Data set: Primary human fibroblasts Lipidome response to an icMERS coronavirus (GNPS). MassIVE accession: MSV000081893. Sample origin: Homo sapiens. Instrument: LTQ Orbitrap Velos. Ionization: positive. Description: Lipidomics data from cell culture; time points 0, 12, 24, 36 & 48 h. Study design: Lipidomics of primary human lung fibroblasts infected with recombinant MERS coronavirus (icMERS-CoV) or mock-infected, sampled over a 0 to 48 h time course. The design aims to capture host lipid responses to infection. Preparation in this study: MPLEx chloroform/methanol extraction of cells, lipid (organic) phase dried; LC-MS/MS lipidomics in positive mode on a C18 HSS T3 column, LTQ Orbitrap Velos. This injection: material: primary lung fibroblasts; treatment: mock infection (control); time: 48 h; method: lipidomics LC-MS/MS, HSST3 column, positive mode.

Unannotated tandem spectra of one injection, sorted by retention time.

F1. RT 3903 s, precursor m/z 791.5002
95.086 5
109.101 3
125.000 3
146.981 4
184.073 100
185.077 11
186.077 7
264.268 4
322.014 5
651.534 4
668.631 23

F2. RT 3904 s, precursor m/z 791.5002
184.062 21
185.101 4
264.284 6
321.256 4
322.113 35
323.116 12
435.511 72
437.409 4
526.615 5
568.842 7
605.821 15
606.755 15
607.732 78
612.709 14
637.552 4
651.703 75
664.522 6
668.815 100
704.898 5
732.972 5
733.679 11
736.654 6
749.721 11
762.766 8
773.272 5
774.101 28
774.969 56
775.701 47

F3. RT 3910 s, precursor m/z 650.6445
632.762 100
633.728 13

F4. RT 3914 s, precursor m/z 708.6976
95.086 10
97.987 9
106.901 7
109.101 11
111.117 10
120.975 7
123.117 9
184.073 100
185.077 29
186.078 11
203.051 5
219.800 7
227.201 8
264.269 8
295.192 7
369.915 8
372.953 6
409.331 29
417.993 8
456.773 6
494.716 6
502.317 8
551.321 17
587.023 7
652.065 7
652.491 33
700.816 7

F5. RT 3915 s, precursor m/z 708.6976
184.084 16
407.482 7
409.480 25
435.488 5
465.551 4
530.885 4
561.760 6
580.539 10
581.592 10
582.584 5
603.778 19
607.518 4
620.820 10
621.761 16
632.732 57
645.836 5
647.829 5
648.717 15
650.721 100
651.635 24
652.739 41
662.814 5
663.751 18
672.898 7
673.859 26
689.841 23
690.848 70
691.863 65

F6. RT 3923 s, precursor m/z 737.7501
184.110 6
413.234 5
467.394 7
481.509 5
499.588 4
591.842 4
605.647 5
613.764 14
625.603 6
632.762 9
639.732 5
650.803 12
651.796 4
661.783 7
663.748 4
677.697 12
679.754 20
681.764 48
682.916 5
691.844 4
693.696 4
701.242 5
701.981 18
702.784 80
703.702 4
706.073 6
719.809 100
720.776 47

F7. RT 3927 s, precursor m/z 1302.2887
477.365 17
625.985 16
699.727 32
726.752 16
744.828 18
817.038 21
866.212 14
963.654 14
983.960 14
986.787 25
1018.076 33
1036.043 25
1050.325 14
1054.264 13
1082.288 17
1172.344 13
1200.102 14
1208.689 17
1228.395 45
1236.252 16
1242.248 31
1243.110 15
1255.877 15
1258.592 25
1266.244 33
1269.144 21
1284.341 100
1285.295 56

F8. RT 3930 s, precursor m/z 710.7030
453.551 5
454.526 5
456.840 6
467.559 5
493.560 9
598.690 5
625.853 4
634.710 33
647.843 17
649.927 5
650.766 13
651.700 8
652.798 65
653.698 33
654.660 100
655.710 21
665.921 9
666.997 4
667.829 5
674.820 9
675.799 19
678.848 7
680.684 6
682.820 4
691.977 22
692.901 100
693.802 32
701.372 6

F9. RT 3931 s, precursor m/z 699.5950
269.292 5
357.335 43
375.336 14
429.389 100
681.677 45

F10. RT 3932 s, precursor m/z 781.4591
340.035 16
389.461 38
407.472 100
763.502 5
764.563 28

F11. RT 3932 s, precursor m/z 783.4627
184.139 8
340.082 16
341.090 7
342.030 14
390.479 29
391.465 26
407.466 100
408.479 62
409.483 73
599.677 10
600.783 4
642.846 4
723.631 38
724.652 26
764.021 4
764.893 11
765.997 52
766.622 36

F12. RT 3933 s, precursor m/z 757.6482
281.137 4
429.307 4
475.714 4
503.385 5
505.454 11
574.744 3
616.860 10
631.792 3
640.940 9
644.656 17
645.710 7
659.860 4
669.795 3
672.866 49
681.878 4
695.776 5
697.735 24
698.659 23
699.808 70
701.812 4
712.061 6
714.859 4
721.967 10
725.913 6
738.976 32
739.867 100
740.941 10

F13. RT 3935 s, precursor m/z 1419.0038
785.140 20
806.880 38
815.790 21
822.804 18
843.083 14
853.956 15
914.386 31
1026.896 17
1054.661 18
1069.128 15
1076.021 15
1095.233 29
1168.603 24
1176.229 32
1231.636 19
1232.551 18
1303.083 23
1316.417 23
1343.060 37
1344.779 17
1345.606 21
1359.498 67
1360.819 17
1361.629 15
1375.825 20
1384.922 20
1400.725 75
1401.493 100

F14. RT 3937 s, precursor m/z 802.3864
184.063 100
185.119 5
661.772 40
741.937 3
742.846 8
743.784 3
759.851 6
766.079 5
784.015 35
784.937 23

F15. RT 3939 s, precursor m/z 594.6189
239.255 36
267.303 78
295.342 88
296.327 5
300.361 13
309.384 15
323.399 50
327.408 6
559.766 3
562.720 5
575.897 5
576.755 100
577.669 12

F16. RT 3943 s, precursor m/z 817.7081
184.065 100
185.011 17
186.032 5
676.777 9
799.917 31

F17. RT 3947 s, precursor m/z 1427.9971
515.329 15
601.679 13
613.712 13
749.959 14
796.995 14
819.788 14
822.576 19
826.858 15
833.908 24
850.727 23
851.628 18
852.720 67
853.764 21
865.859 20
877.906 14
878.817 16
1001.863 15
1088.646 16
1214.654 16
1242.500 18
1253.902 34
1298.344 13
1322.833 15
1339.853 27
1354.100 18
1368.497 54
1410.248 100
1410.977 21

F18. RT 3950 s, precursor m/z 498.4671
268.300 1
269.303 1
297.335 1
479.538 1
498.466 100

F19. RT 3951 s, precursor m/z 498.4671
479.673 100
480.526 97

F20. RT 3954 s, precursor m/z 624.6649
267.310 16
268.317 17
283.322 6
295.185 6
296.370 9
368.434 10
588.770 58
589.808 8
590.769 9
605.810 19
606.781 100
607.611 16

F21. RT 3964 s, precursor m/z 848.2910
125.000 6
149.045 51
150.044 5
151.041 6
167.055 16
184.073 100
185.077 11
209.012 3
221.084 53
222.084 14
223.080 11
225.043 64
226.043 14
227.039 15
239.095 37
240.096 8
241.091 8
281.051 14
282.052 5
283.049 5
285.010 4
299.062 25
300.062 9
301.058 8
355.067 3

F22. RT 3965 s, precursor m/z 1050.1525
524.577 48
525.580 100
526.583 53

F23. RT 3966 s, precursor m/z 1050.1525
524.805 60
525.729 100
526.671 46

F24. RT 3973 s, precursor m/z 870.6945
184.041 100
606.608 4
685.752 14
729.831 5
811.018 7
811.911 12
812.977 9
827.704 11
852.025 19
853.021 32
854.123 3

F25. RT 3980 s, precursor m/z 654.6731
284.337 5
303.366 6
523.734 6
589.796 5
594.831 3
596.590 4
597.670 5
598.629 28
607.844 6
608.846 5
618.802 9
619.814 5
635.848 62
636.808 100
637.623 17

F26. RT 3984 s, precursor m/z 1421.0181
574.840 51
623.635 35
672.924 27
698.683 28
714.742 31
726.008 30
793.813 44
794.736 29
813.879 31
818.552 32
838.939 31
862.077 47
871.662 27
899.715 41
1105.994 28
1203.770 44
1286.134 32
1288.297 45
1301.523 50
1306.538 29
1359.817 33
1360.638 36
1363.313 28
1374.500 31
1385.225 89
1388.705 41
1402.547 35
1403.551 100

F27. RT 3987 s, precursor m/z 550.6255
294.316 100
296.332 100
297.335 13
298.311 12
300.326 30
532.583 80
533.586 20

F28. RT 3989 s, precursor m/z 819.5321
184.071 21
185.108 4
322.036 17
463.568 100
634.716 5
760.498 7
801.007 9
801.960 22
802.767 17

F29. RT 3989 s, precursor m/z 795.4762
95.086 4
97.102 4
109.101 5
123.117 4
184.073 100
185.077 10
264.269 23
265.271 9
340.006 6

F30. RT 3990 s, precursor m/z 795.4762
184.112 8
264.302 9
340.155 18
421.487 100
613.653 5
614.832 15
615.849 15
616.688 5
617.918 3
632.866 5
654.808 15
670.900 3
671.896 7
735.756 10
736.854 15
738.918 4
739.732 22
751.669 4
777.069 15
777.937 35
778.739 26

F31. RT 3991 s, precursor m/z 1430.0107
580.901 20
785.078 28
805.978 17
823.896 20
844.937 37
852.713 20
853.593 69
854.886 19
881.791 17
1087.008 18
1092.133 27
1154.321 20
1168.400 17
1196.025 17
1242.534 19
1246.334 20
1271.568 22
1282.355 20
1297.568 35
1367.646 32
1369.721 23
1370.564 50
1372.562 27
1375.509 24
1384.443 17
1394.449 41
1411.858 73
1412.788 100

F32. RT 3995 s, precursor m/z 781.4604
340.054 14
390.385 4
392.481 3
407.480 100
640.792 5
656.808 9
657.780 5
721.678 11
722.614 12
725.835 5
746.851 5
762.922 12
763.968 23
764.623 32

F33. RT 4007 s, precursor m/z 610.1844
149.045 20
167.055 7
221.084 30
225.043 4
239.095 19
266.999 4
281.051 15
285.010 41
296.331 5
297.335 5
299.062 26
344.976 7
352.394 4
353.397 6
355.070 100
400.985 13
415.036 9
418.995 9
591.674 6

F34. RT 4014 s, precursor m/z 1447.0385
569.618 20
575.785 26
599.629 28
626.648 20
740.902 21
798.018 21
812.926 25
820.863 22
847.568 20
853.724 67
869.691 26
870.632 25
871.724 65
872.683 55
873.713 24
897.143 19
898.997 36
907.951 22
959.645 29
1170.091 21
1362.244 22
1378.082 22
1382.140 25
1387.345 66
1388.373 20
1400.518 27
1428.681 100
1429.745 70

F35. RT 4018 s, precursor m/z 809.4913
340.033 13
435.512 100
436.237 3
750.813 3
791.922 9
792.590 22

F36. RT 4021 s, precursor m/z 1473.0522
574.760 22
602.766 20
802.253 20
847.818 31
849.659 25
852.975 26
854.643 34
870.724 39
871.734 31
872.745 70
873.727 47
877.675 100
878.707 53
879.763 94
880.797 55
897.689 74
898.652 42
900.785 26
1189.526 46
1216.210 26
1217.073 29
1225.456 24
1330.336 24
1343.251 29
1357.503 20
1376.336 26
1413.495 41
1455.462 91

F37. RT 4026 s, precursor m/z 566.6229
267.333 4
299.365 3
547.822 6
548.896 20
549.734 100

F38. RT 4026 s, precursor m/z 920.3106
125.000 4
149.045 29
167.055 9
184.073 100
221.084 47
225.043 45
239.095 29
281.051 14
295.103 12
299.062 25
355.070 6
369.122 4

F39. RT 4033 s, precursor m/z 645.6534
267.278 3
281.353 5
291.329 3
295.298 5
323.365 7
337.404 8
379.436 9
393.389 10
407.466 10
417.511 4
421.503 8
435.512 10
449.481 9
463.535 12
477.567 11
491.685 8
519.668 8
533.631 6
543.691 4
547.627 8
561.702 10
575.691 5
587.685 5
589.724 6
599.870 5
609.798 9
627.776 100
628.641 6

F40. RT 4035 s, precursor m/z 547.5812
123.130 7
125.103 5
137.082 4
151.098 14
165.186 6
179.093 9
193.239 9
253.280 4
267.267 4
277.349 4
281.341 7
294.322 4
295.285 10
305.253 5
322.396 4
361.360 6
365.403 8
379.441 14
407.425 11
417.489 7
435.524 9
459.550 5
473.522 4
477.585 12
487.471 5
511.516 5
529.615 100
530.554 44

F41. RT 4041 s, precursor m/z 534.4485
308.379 100
474.480 18
476.557 14
488.790 13
490.719 30
492.701 14
499.578 15
502.590 14
504.698 70
506.691 36
515.689 55
517.571 42

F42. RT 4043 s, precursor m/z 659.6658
225.188 6
281.253 8
295.293 7
309.318 10
323.352 8
365.425 8
393.453 9
421.463 8
435.522 10
449.487 8
463.545 10
477.555 7
491.564 9
505.674 6
519.581 8
533.687 7
547.681 6
561.711 6
575.666 10
589.672 7
599.620 7
601.673 10
603.702 11
613.770 7
623.771 9
641.161 8
641.790 100
642.671 7

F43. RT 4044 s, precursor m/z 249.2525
118.123 37
132.138 100

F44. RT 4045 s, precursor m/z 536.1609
281.067 23
503.192 38
517.714 8
519.197 100

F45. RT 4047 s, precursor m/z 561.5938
123.124 7
137.110 5
151.127 8
165.153 9
179.216 5
193.193 6
239.268 4
253.312 4
267.329 3
281.288 7
306.352 3
407.500 10
463.684 11
487.651 4
491.651 12
503.654 4
515.610 4
525.593 5
529.601 6
542.769 5
543.726 100
544.613 9

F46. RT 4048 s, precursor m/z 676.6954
600.376 4
603.762 5
604.828 6
616.779 5
618.805 9
620.773 5
623.904 4
630.881 4
640.868 8
641.838 15
643.998 4
644.886 13
649.008 8
657.929 5
658.867 95
659.824 100

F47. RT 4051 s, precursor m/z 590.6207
324.394 9
554.705 9
562.822 20
571.813 10
572.763 87
573.579 100

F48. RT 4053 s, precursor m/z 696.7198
312.264 5
368.664 6
422.493 5
454.700 19
468.561 9
550.720 9
551.843 12
564.798 8
565.818 27
583.741 5
594.886 4
608.872 7
620.771 4
625.738 4
631.866 4
634.041 4
636.709 5
638.671 7
643.881 6
648.192 4
650.940 8
660.986 10
661.896 15
662.894 5
678.149 13
678.861 100
679.660 36
687.930 4

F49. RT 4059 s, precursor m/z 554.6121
535.922 46
536.932 2
554.616 100

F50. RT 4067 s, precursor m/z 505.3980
123.096 3
223.122 3
253.057 4
255.288 4
281.269 8
283.089 9
291.312 4
295.308 4
299.241 4
309.200 3
319.308 5
405.388 3
417.228 3
421.378 3
433.654 3
445.253 6
447.462 7
469.675 5
487.520 100
488.299 9
495.967 5

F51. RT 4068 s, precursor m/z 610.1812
149.045 23
167.055 8
221.084 34
225.043 3
239.095 23
266.999 4
281.051 17
282.316 3
285.009 50
296.331 11
297.334 11
299.061 27
300.326 24
301.329 23
344.976 8
352.393 6
353.397 9
355.070 100
356.388 6
357.392 11
400.985 14
415.037 10
418.996 11
591.665 9
